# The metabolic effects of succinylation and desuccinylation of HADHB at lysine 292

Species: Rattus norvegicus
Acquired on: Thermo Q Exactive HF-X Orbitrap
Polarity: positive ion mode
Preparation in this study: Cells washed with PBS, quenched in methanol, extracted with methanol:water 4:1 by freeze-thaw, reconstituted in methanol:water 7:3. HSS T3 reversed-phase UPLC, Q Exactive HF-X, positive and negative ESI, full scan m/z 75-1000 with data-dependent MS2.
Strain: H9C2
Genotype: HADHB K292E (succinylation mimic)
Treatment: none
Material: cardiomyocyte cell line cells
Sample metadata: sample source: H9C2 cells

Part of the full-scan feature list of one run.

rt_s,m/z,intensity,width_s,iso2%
80,220.118,5.7e6,22,-
80,137.046,5.3e6,15,-
80,110.060,2.4e6,68,-
80,645.130,2.2e6,4,-
80,166.073,2.2e6,4,-
80,154.084,2.1e6,4,-
80,307.123,1.7e6,6,-
80,305.503,1.6e6,5,-
80,132.121,1.2e6,7,-
80,164.029,9.8e5,5,-
80,75.057,9.5e5,23,-
80,210.009,9.5e5,23,-
80,215.164,8.5e5,25,-
80,106.065,8.5e5,7,-
81,248.032,6.2e6,5,-
81,324.068,2.7e6,6,-
81,242.100,2.3e6,12,-
81,306.151,1.3e6,4,-
81,96.922,1.2e6,26,-
81,137.071,1.1e6,44,-
81,130.142,9.3e5,28,-
81,288.679,7.3e6,6,-
81,128.071,2.0e6,67,-
81,260.168,2.0e6,7,-
81,314.092,1.6e6,5,-
81,248.105,1.4e6,6,-
81,214.025,1.4e6,8,-
81,150.077,1.2e6,3,-
81,294.181,1.2e6,5,-
81,293.075,9.7e5,4,-
81,137.096,8.5e5,12,-
81,328.012,8.2e5,7,-
82,86.061,1.0e7,11,-
82,271.092,8.8e6,5,-
82,300.677,6.8e6,5,-
82,452.252,5.2e6,5,-
82,208.112,4.6e6,4,-
82,381.214,3.7e6,5,-
82,250.153,3.0e6,4,-
82,139.159,3.0e6,4,-
82,203.081,2.6e6,5,-
82,99.513,1.7e6,31,-
82,119.086,1.4e6,44,-
82,225.117,1.4e6,4,-
82,228.129,1.2e6,25,-
82,138.055,1.2e6,56,-
82,139.050,1.1e6,13,-
82,183.610,1.0e6,4,-
82,217.156,8.9e5,8,-
82,200.766,8.3e5,7,-
83,221.092,6.8e6,7,-
83,266.793,1.5e6,10,-
83,97.029,1.1e6,49,-
83,189.124,7.5e6,7,-
83,219.133,3.7e6,5,-
83,153.041,3.6e6,5,-
83,237.637,2.7e6,4,-
83,313.235,2.5e6,55,-
83,201.639,1.9e6,10,-
83,405.010,1.6e6,37,-
83,237.978,8.2e5,26,-
84,195.005,2.5e6,82,-
84,285.083,2.3e6,6,-
84,251.150,1.7e6,6,-
84,101.071,1.2e6,16,-
84,222.112,8.5e5,21,-
84,95.061,8.2e5,7,-
85,198.004,3.0e6,78,-
85,137.610,1.4e6,7,-
85,340.064,1.0e6,13,-
85,263.069,9.7e5,6,-
85,112.051,9.2e5,19,-
86,234.957,4.1e6,32,-
86,142.026,3.5e6,41,-
86,359.694,2.3e6,6,-
86,656.284,1.6e6,6,-
86,231.083,1.5e6,7,-
86,243.481,1.4e6,7,-
86,166.121,9.9e5,6,-
86,187.107,9.3e5,5,-
86,96.045,8.7e5,10,-
87,151.097,6.6e6,10,-
87,126.022,2.7e6,31,-
87,168.123,2.3e6,8,-
87,232.654,9.7e5,9,-
87,286.790,8.3e6,8,-
87,218.985,1.7e6,34,-
87,98.988,1.6e6,5,-
87,429.682,1.6e6,8,-
87,260.139,1.3e6,5,-
88,162.058,7.6e6,11,-
88,171.101,1.1e6,25,-
88,189.052,1.0e6,7,-
88,528.250,8.8e5,6,-
89,196.004,1.7e6,141,-
89,227.046,8.2e5,10,-
89,520.140,1.1e6,28,-
89,139.497,9.2e5,19,-
90,131.118,3.8e6,77,-
90,378.133,3.3e6,18,-
